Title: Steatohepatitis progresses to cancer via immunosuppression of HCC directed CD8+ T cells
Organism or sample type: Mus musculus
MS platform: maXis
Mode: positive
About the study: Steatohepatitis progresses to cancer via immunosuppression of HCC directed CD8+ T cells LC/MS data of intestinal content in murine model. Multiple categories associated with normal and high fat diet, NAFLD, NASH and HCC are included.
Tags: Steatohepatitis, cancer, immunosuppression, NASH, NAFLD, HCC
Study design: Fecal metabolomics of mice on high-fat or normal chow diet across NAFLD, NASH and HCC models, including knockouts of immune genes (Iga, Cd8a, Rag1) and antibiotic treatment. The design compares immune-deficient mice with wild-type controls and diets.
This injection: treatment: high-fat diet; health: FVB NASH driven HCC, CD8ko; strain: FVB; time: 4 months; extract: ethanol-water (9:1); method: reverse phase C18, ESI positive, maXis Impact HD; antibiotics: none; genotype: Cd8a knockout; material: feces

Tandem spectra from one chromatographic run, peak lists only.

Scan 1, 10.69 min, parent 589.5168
589.5168 100
587.4882 22
587.4229 29
572.5134 19
571.5106 16
546.5045 12
448.3231 12
435.3255 12
294.1044 11
282.2813 11
248.3096 12
204.1494 12
105.0688 12
81.0672 13

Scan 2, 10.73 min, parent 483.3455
483.3446 100
481.3640 34
480.3403 13
467.3116 5
445.4083 5
407.4015 5
370.3180 6
358.0719 7
346.2474 5
203.0710 5
200.8657 6
185.1372 6
155.1778 5
149.1341 5

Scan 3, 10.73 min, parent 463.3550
463.3573 100
461.3263 23
452.3482 14
445.3685 32
330.2042 15
325.3310 16
315.1532 13
214.2514 13
208.1547 14
207.1480 15
187.1491 18
166.0899 27
165.0947 27
147.0752 16

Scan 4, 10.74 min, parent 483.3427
483.3434 100
481.3534 19
481.2511 17
471.3440 6
467.3544 5
454.2391 9
445.4116 16
437.0822 7
428.1521 6
421.1310 8
258.2881 6
187.1109 6
173.0936 6
119.0807 5

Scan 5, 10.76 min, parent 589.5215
589.5245 100
587.4929 16
587.4220 41
586.4005 11
586.3160 10
571.5060 32
445.3268 11
299.1500 11
283.2202 12
177.1098 11
167.1109 10
159.1274 10
149.1389 25
123.1190 13

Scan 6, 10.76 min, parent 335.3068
335.3077 100
317.2915 15
252.9569 9
218.1745 9
197.0382 10
195.1373 8
191.1101 14
185.0355 8
179.1490 13
174.1364 18
141.1301 10
139.0864 8
135.0827 11
121.0962 9

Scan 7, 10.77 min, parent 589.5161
589.5173 100
587.4983 9
587.4290 22
586.4196 12
571.5137 14
570.4008 8
564.2683 12
504.2527 8
490.2299 12
439.3604 11
300.1405 18
299.1405 17
219.2098 10
162.1328 9

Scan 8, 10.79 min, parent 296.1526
266.1474 5
264.1252 18
257.2651 9
256.2650 100
252.1212 10
243.1087 4
241.1219 5
234.1130 7
226.9509 10
226.0968 5
223.1283 9
223.0709 7
222.1166 9
221.1106 4

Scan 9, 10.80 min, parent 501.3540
501.3539 100
499.3869 54
499.3494 27
498.7602 14
498.3596 22
498.3010 11
485.3463 15
483.3387 24
457.3732 27
346.1454 13
333.1982 11
291.2344 11
257.0239 11
186.1385 15

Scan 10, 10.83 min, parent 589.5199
589.5181 100
587.5030 22
587.4277 29
587.3618 15
586.4048 13
572.5129 28
563.2782 12
504.2520 15
445.2407 24
300.1432 31
299.1448 12
249.9275 12
149.0938 12
116.0740 18

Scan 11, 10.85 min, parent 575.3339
575.3363 100
573.4446 15
573.3950 9
573.3680 10
559.4724 8
557.4537 32
524.3038 6
455.3572 7
435.3604 7
352.2492 12
277.2255 8
257.0791 6
200.9626 6
97.1006 5

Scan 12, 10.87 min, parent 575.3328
575.3321 100
573.4513 20
573.3770 15
573.2627 20
558.4680 18
557.4609 24
475.3693 17
391.3646 19
211.1371 14
204.0907 26
155.0409 16
129.0545 15
99.0811 17
95.0854 15

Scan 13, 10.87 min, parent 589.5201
589.5153 100
587.4983 14
587.4231 29
572.5172 14
571.5054 15
571.4346 12
451.5317 11
445.2497 12
435.0697 13
421.3683 11
321.2752 16
299.1376 21
219.1749 12
196.1499 11

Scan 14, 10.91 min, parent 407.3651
407.3710 100
399.3515 23
395.2103 16
392.1740 17
269.2325 20
267.2257 18
229.1899 14
184.0747 20
136.0724 18
135.1248 18
132.9948 17
123.1195 31
119.0846 19
81.0728 15

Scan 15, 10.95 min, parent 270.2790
270.2807 100
223.2119 5
132.9873 5
84.0786 13

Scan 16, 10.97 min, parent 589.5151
589.5210 100
587.4216 42
547.3267 12
426.3856 12
320.1382 12
317.2575 14
307.1932 16
301.1526 13
300.1435 25
299.1364 13
272.1459 12
173.1334 18
137.1334 12
104.1065 17

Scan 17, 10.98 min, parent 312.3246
312.3226 100
310.3142 6
310.2076 7
308.8893 9
291.8831 8
270.2593 9
253.0484 9
213.1151 6
188.1210 5
149.9883 8
121.1024 9
99.1149 9
95.0839 9
89.0764 7

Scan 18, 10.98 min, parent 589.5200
589.5173 100
587.4363 35
571.5140 24
473.3164 14
307.2572 14
301.1467 17
299.1355 27
288.1931 15
273.1918 14
269.8004 13
265.2175 14
265.0427 16
121.1016 15
107.0842 14

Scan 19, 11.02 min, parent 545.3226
545.3263 65
543.4778 6
543.4001 100
542.3861 30
529.5240 7
528.0043 6
392.8015 7
388.7325 7
323.7183 6
319.2294 6
317.1985 5
167.1123 7
165.0990 6
114.0657 6

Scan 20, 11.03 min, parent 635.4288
635.4239 100
633.4841 23
633.4061 19
633.3256 12
632.4564 11
632.3870 14
415.3908 8
353.1646 8
338.1814 15
337.1757 30
328.2340 11
317.2462 8
293.2215 8
133.1036 8

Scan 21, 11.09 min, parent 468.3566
468.3591 100
466.5422 9
466.3626 15
465.3766 7
443.2823 9
314.2903 6
298.3094 5
276.7419 6
261.0348 5
257.1660 6
169.0024 5
166.0962 6
149.1363 7
95.0829 6

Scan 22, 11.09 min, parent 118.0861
118.0864 100
117.9619 12
117.0529 10
116.9684 30

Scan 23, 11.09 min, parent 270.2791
270.2819 100
255.0997 4
253.2764 6
211.1337 6
176.9732 6
159.1136 5
131.0855 5
97.0960 6
84.0814 6
83.0868 10

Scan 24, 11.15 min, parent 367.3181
367.3176 100
365.2662 3
365.1417 12
354.7829 4
334.1568 3
331.3258 4
296.6839 3
221.7708 4
212.0776 3
195.0728 3
193.0785 3
184.0732 4
159.0655 3
97.1010 4

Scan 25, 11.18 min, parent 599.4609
599.4626 73
597.5802 6
597.4474 100
596.4340 13
554.3583 4
486.3703 4
398.7948 4
328.2862 3
301.2117 3
278.2469 3
255.2003 3
216.1028 3
200.1605 3
195.1193 5

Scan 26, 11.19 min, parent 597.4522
597.4464 100
595.4355 52
595.3370 6
594.3857 7
585.4221 5
581.4637 7
485.2766 5
318.2186 12
317.2089 7
316.2000 9
302.2234 5
279.2280 6
262.1515 5
151.1098 5

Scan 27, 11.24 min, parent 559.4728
559.4716 100
557.4664 20
557.4135 18
557.3804 10
556.4294 12
541.4644 15
520.4553 11
337.1880 8
277.2130 8
265.1036 9
259.1741 10
203.1458 9
184.0742 8
95.0870 13

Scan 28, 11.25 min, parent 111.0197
111.0216 18
107.0109 16
106.0143 26
97.0087 48
89.0013 19
88.0051 100

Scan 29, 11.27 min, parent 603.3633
603.3655 100
601.4809 6
601.4391 5
601.3432 4
601.3056 2
600.4661 15
583.4696 3
582.0302 2
301.2146 3
299.2022 2
273.1927 4
255.2119 3
215.1425 2
121.0990 2

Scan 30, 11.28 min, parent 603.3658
603.3671 100
601.4531 6
601.3509 5
600.4674 16
586.4951 3
584.4850 3
331.2101 2
317.2513 2
279.2318 5
276.8290 3
213.1204 3
211.1493 2
201.0159 2
109.1036 3

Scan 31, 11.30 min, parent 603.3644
603.3668 100
601.6595 4
601.5338 6
601.4707 16
601.3854 13
601.3552 13
600.4943 8
600.4470 18
600.4000 6
583.4428 4
478.2973 3
306.2096 4
226.0339 4
184.1426 3

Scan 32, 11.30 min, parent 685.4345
685.4371 100
683.5717 5
683.5258 13
683.4479 7
682.5203 6
682.4678 5
645.4502 8
494.3206 5
409.2647 5
387.2318 5
357.2813 5
287.2791 4
232.1151 5
184.0755 5

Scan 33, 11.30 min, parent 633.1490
633.1494 100
631.4988 11
631.4436 9
631.3491 4
630.4768 6
629.4015 5
448.1313 4
355.0672 6
339.1917 4
337.1751 5
337.1439 4
328.2422 4
299.0580 4
288.0118 4

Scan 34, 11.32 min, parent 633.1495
633.1479 100
631.5303 2
631.4877 4
631.3874 2
630.4804 3
630.4095 2
374.0998 2
373.0948 4
357.0746 3
319.2269 2
299.0698 2
225.0443 2
224.0613 2
223.0648 2

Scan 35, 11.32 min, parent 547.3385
547.3359 100
545.4169 37
544.3994 17
527.3957 14
500.4095 6
497.4212 6
410.0872 5
296.2667 5
243.2080 5
171.1010 5
162.0596 5
159.1136 5
155.1445 6
141.0966 7

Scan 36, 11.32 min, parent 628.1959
625.4198 24
445.1225 43
373.0959 25
372.1017 41
371.0994 100
359.0320 34
356.0645 33
355.0697 59
299.0627 26
297.0858 21
285.0042 42
225.0436 37
224.0673 22
223.0634 51

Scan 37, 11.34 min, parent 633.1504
633.1490 100
631.5291 2
631.4886 2
631.4467 2
631.4182 2
448.1295 1
374.0947 2
373.0997 2
372.1040 2
357.0658 2
356.0667 2
337.1783 2
331.1935 1
225.0465 1

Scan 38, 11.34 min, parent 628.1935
626.4789 37
625.4396 32
445.1266 36
373.0953 38
372.0998 52
371.1022 100
359.0319 30
356.0679 23
355.0669 85
299.0610 48
286.0177 21
285.0092 84
225.0448 25
223.0627 90

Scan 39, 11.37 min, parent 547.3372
547.3377 100
545.4185 11
545.3401 5
545.3154 4
544.3987 10
527.4133 4
523.9990 4
404.2246 5
319.1568 4
281.1374 5
229.1320 4
155.0830 4
119.9569 4
101.0688 4

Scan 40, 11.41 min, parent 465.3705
465.3707 100
463.4093 10
463.3507 59
463.2824 8
435.3651 14
429.2525 8
425.2855 10
416.3288 8
302.8634 8
247.0358 8
135.1219 9
111.1137 9
109.1031 10
107.0834 8

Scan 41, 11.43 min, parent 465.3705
465.3687 100
463.3511 42
435.3585 7
397.0340 4
355.9228 5
345.9701 5
329.2496 6
258.9358 5
250.2638 4
243.1916 4
217.1992 4
119.0851 5
111.1090 4
99.0456 5

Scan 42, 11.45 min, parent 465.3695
465.3704 100
463.3458 21
437.3667 7
435.3598 16
431.3528 8
427.2336 7
377.2113 8
376.9846 8
339.2272 9
330.7643 7
317.1585 7
264.0647 8
194.0173 7
167.0527 6

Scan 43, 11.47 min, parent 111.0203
109.0178 78
105.0123 34
100.0103 59
97.0114 100
93.8934 23
88.9997 23
88.0044 87

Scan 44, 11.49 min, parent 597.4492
597.4474 100
595.4767 5
595.4212 5
594.3718 5
581.4395 5
581.3998 5
559.4615 4
551.8342 4
447.3788 6
412.1993 5
369.0020 4
329.3273 5
318.2172 6
247.1295 9

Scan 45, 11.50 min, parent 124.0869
124.0864 100
124.0376 13
123.9605 3
123.0885 3

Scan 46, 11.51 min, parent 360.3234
360.3213 100
358.2285 7
340.2246 7
318.2192 8
317.9677 8
309.1082 8
250.1416 8
245.0209 6
226.9577 8
209.8474 14
190.0730 7
183.0169 7
179.0844 7
145.0179 7

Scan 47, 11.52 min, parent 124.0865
124.0862 100
107.0591 2

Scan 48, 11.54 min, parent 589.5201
589.5230 100
587.5093 26
587.4385 22
586.4944 21
572.5307 21
571.5244 18
477.3923 11
445.4053 11
363.3320 11
321.2855 10
293.2466 13
287.1626 9
149.1356 11
121.9710 10

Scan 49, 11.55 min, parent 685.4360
685.4391 100
683.5536 20
683.5191 11
683.4113 13
682.4978 10
682.4125 10
670.5211 9
622.4554 8
618.4084 8
373.2448 9
279.1833 8
262.2575 8
179.1472 10
139.1095 7

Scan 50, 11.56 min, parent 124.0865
124.0864 100
124.0393 22
123.0943 11
123.0602 4

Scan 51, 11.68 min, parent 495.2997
495.2961 100
492.5399 3
492.3723 4
443.3566 3
403.3536 3
351.2135 4
327.2240 2
323.3283 3
315.1891 3
278.9554 3
215.1021 3
163.1118 3
121.0949 3
90.9172 4

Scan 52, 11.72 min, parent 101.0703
101.0706 100
98.0044 12

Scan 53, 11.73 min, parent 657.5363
655.5168 100
655.3805 12
654.4863 18
654.4256 15
653.5538 11
624.4506 12
623.4573 18
575.4651 9
421.3969 17
382.8608 9
381.1684 18
369.2097 12
206.1177 10
86.0989 9

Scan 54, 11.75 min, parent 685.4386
685.4324 53
683.6103 3
683.5412 14
683.3968 3
682.5359 3
662.3130 3
645.2988 4
644.4448 3
644.2872 27
643.2941 100
339.1987 3
135.1207 3
107.0646 3
99.0827 3

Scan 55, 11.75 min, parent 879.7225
879.7232 26
877.7823 5
862.5870 6
597.4268 5
537.5034 7
536.5054 9
518.4998 8
470.3595 9
469.3686 36
453.3574 7
452.3602 39
451.3534 100
449.9143 5
264.2682 8

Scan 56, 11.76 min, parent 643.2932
643.2911 100
641.5549 20
641.4720 12
640.5350 15
640.4637 17
631.6618 5
601.4166 6
559.3469 6
277.1757 5
255.0697 5
249.2520 5
211.0922 6
137.1385 6
87.0441 8

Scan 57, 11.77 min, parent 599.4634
599.4690 100
597.4484 52
597.4047 7
597.3550 7
596.5974 13
585.4802 8
583.0167 8
581.4216 8
429.3704 11
301.2110 7
264.1698 8
248.1334 12
208.1318 9
195.8073 11

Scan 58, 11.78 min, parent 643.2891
643.2938 100
641.4719 18
641.4282 9
640.4427 21
605.4813 10
605.0453 8
521.5249 7
519.1814 8
481.3239 7
434.7367 7
365.1914 10
345.2529 7
341.2037 7
339.1958 7

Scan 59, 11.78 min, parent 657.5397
657.5354 100
655.5175 32
655.4165 8
654.5036 5
654.4503 4
622.6749 5
617.2637 6
606.4312 4
475.4009 4
285.2419 4
270.3342 6
233.1816 6
210.1178 4
178.0987 4

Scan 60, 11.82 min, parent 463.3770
463.3749 100
461.3600 10
445.3652 19
423.3255 8
417.3647 14
376.2036 8
364.2013 8
319.2976 13
307.6923 9
227.1511 11
167.0675 8
139.0748 32
127.0783 16
123.1144 8

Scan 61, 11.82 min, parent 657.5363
657.5357 100
655.5231 53
655.4204 8
441.4103 6
396.1854 6
374.2492 5
337.1469 6
336.1578 6
307.1079 5
265.1302 5
231.1528 5
207.1733 5
181.0211 5
175.1612 5

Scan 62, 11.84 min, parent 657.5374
657.5390 100
655.4938 55
655.4127 15
654.4865 12
622.4528 5
585.3278 5
545.4953 5
524.7985 5
375.2415 5
353.2621 5
317.2077 6
295.2720 7
213.0427 7
142.1102 5

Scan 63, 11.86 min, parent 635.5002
635.5067 100
633.6915 16
633.5084 44
633.4094 27
633.3340 36
633.1561 52
632.5095 16
617.5499 26
601.4200 18
544.4696 17
495.4391 26
389.1806 15
335.2982 15
149.1326 16

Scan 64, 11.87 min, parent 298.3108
298.3129 100
281.2226 8
236.8982 8
235.8974 9
233.1909 8
228.9360 5
216.8428 7
211.0358 5
202.8983 7
184.8929 7
175.0737 7
121.0973 8

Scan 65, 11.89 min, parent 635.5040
635.5030 100
633.4626 32
633.3373 21
633.1423 27
632.3787 12
617.5073 14
616.5148 11
495.4322 19
357.2015 12
341.2100 15
337.1702 15
330.2556 11
201.1638 11
152.1153 11

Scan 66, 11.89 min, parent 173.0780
173.0785 100
163.1552 12
131.9313 4
130.0675 19

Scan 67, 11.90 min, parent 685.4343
685.4350 100
683.5624 12
683.5319 12
683.4627 6
683.4113 10
682.5611 7
682.5242 7
682.4899 5
681.5435 5
643.2919 9
528.3040 5
184.0696 5
117.0912 4
95.0789 4

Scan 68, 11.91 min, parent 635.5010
635.4969 100
633.5343 13
633.4897 22
633.4175 13
633.3433 11
633.1597 15
632.4824 15
575.3244 11
541.4515 12
523.4413 11
337.1789 9
279.2275 10
187.1220 8
145.0655 8

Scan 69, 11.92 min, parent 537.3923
537.3876 100
535.4413 5
535.3686 5
302.2166 9
300.3007 6
283.2910 4
282.2759 12
259.1617 9
258.1598 30
243.1367 9
201.0917 4
191.1064 9
175.1505 4
173.0943 28

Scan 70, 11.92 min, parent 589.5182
589.5150 100
587.5090 44
587.4023 13
586.4843 10
573.5345 21
573.4882 9
571.5136 19
545.8738 10
459.4414 9
400.3211 13
279.2426 10
245.2316 14
137.1347 19
124.0874 21

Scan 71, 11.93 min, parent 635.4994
635.4968 100
633.4733 18
633.4294 16
633.1567 14
583.3926 9
533.2705 8
524.4582 11
523.4615 8
330.2570 10
328.2376 11
279.2388 9
269.2193 7
131.0043 7
123.1207 9

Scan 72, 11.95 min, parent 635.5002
635.5032 100
633.5040 30
633.4250 25
633.3404 23
633.1503 40
615.5053 10
615.4518 11
543.4567 14
515.4821 8
339.1901 14
328.2317 20
233.1559 9
173.0840 8
95.0897 13

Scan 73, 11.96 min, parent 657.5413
657.5358 100
655.4924 60
655.3765 5
654.4749 7
637.5402 5
636.4167 4
621.4804 4
611.4148 5
448.3823 4
359.2968 4
357.2766 4
303.2155 4
263.1641 5
195.1052 5

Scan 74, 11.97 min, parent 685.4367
685.4321 100
683.5663 22
683.5296 17
682.5371 18
682.3401 5
668.2679 4
665.3828 4
652.2061 5
547.3630 4
411.1872 4
204.0879 5
184.0744 13
166.1306 4
99.0783 6

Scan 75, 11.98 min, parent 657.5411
657.5372 98
655.4915 100
655.4169 9
654.4772 4
653.6151 4
642.5002 4
639.5011 4
623.4141 4
546.4926 4
412.2408 4
359.1656 4
355.2179 4
336.3298 4
154.1035 4

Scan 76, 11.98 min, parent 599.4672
599.4689 100
597.5310 9
597.4307 16
597.3735 7
596.5943 18
596.4504 7
583.4708 6
374.2423 10
305.8831 7
277.2163 10
228.1205 6
196.1345 7
173.1335 11
101.0749 6

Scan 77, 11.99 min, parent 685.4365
685.4340 100
683.5414 40
682.5494 19
681.5536 7
676.5224 7
626.4899 6
516.6794 7
480.1048 6
391.2672 8
308.2734 7
291.1510 6
207.2123 7
184.0719 18
79.0612 7

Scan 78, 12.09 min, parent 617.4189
617.4144 100
615.5266 88
615.4582 44
614.5186 17
614.4254 15
527.4505 10
337.1783 26
335.2095 10
334.2365 13
277.2204 10
253.1950 19
248.1656 13
155.0913 11
95.0866 12

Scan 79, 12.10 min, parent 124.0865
124.0862 100
124.0378 13
124.0011 2
123.9635 2
123.0924 11

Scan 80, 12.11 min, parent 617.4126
617.4156 83
615.5303 100
615.3832 13
614.5167 31
614.3929 15
597.4931 9
575.2106 9
352.2477 8
351.2289 8
337.1705 39
334.2468 12
274.1944 8
245.1202 9
180.0288 8

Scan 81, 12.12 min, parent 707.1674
707.1675 100
705.5510 3
705.5146 3
705.4619 2
704.8226 2
704.5311 2
703.5475 2
703.4828 1
373.0840 1
371.1026 2
301.0602 3
285.0131 2
224.0682 2
184.0721 3

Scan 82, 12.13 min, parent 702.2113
700.5034 24
699.5162 39
445.1191 48
371.0984 77
359.0261 26
356.0712 47
355.0667 100
305.8674 21
299.0634 46
294.2587 22
285.0058 40
281.0542 29
223.0619 46
184.0722 44

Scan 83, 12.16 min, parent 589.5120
589.5182 100
587.4990 31
587.4216 10
587.3752 7
586.4898 10
574.5304 10
573.5239 22
572.5123 4
571.5018 10
545.4901 5
309.2823 4
279.2287 5
197.0802 4
117.0892 4

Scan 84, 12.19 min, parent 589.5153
589.5196 100
587.5541 18
587.4944 19
587.4191 12
586.5030 14
586.4177 11
573.5339 15
571.5262 16
571.4869 11
555.5178 11
287.2201 9
180.1076 10
142.9377 16
83.0847 13

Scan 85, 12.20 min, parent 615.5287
615.5287 100
613.5197 83
613.3902 46
612.4921 29
612.4241 10
577.4155 9
546.4788 8
424.3581 8
337.1599 8
334.2127 14
269.1859 8
264.2722 9
222.2094 9
133.0939 9

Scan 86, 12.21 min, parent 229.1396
229.1407 100
211.1300 5
206.9907 11
190.1035 11
188.1116 13
186.0806 12
184.8858 10
148.0860 12
126.0746 13
122.0597 9
119.9762 10
115.9563 10
108.0694 13
88.9749 12

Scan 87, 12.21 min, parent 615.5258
615.5281 100
613.5117 58
613.3834 20
612.5103 16
375.3191 8
347.2938 10
338.1645 9
337.2210 8
337.1778 14
279.2282 8
239.9202 8
215.1227 11
173.1322 10
129.0575 8

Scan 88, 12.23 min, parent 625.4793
625.4759 100
623.4612 63
623.3793 22
623.1644 11
622.5385 9
622.4487 15
622.0352 10
413.3031 8
386.2632 9
344.2374 10
247.0247 11
211.0961 9
201.1423 9
201.0676 9

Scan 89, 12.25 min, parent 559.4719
559.4769 100
557.4576 21
543.4772 13
541.3864 11
527.4930 14
426.3491 10
403.3597 15
347.2905 14
271.2518 11
247.2492 11
245.2243 14
221.1077 10
215.1794 12
125.0959 11

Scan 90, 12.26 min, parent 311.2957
309.1663 64
309.1253 100
296.2298 44
293.2927 38
237.1241 46
139.0297 60
137.0615 56
127.0888 74
125.0194 56

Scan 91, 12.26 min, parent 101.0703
101.0698 100
83.0859 5
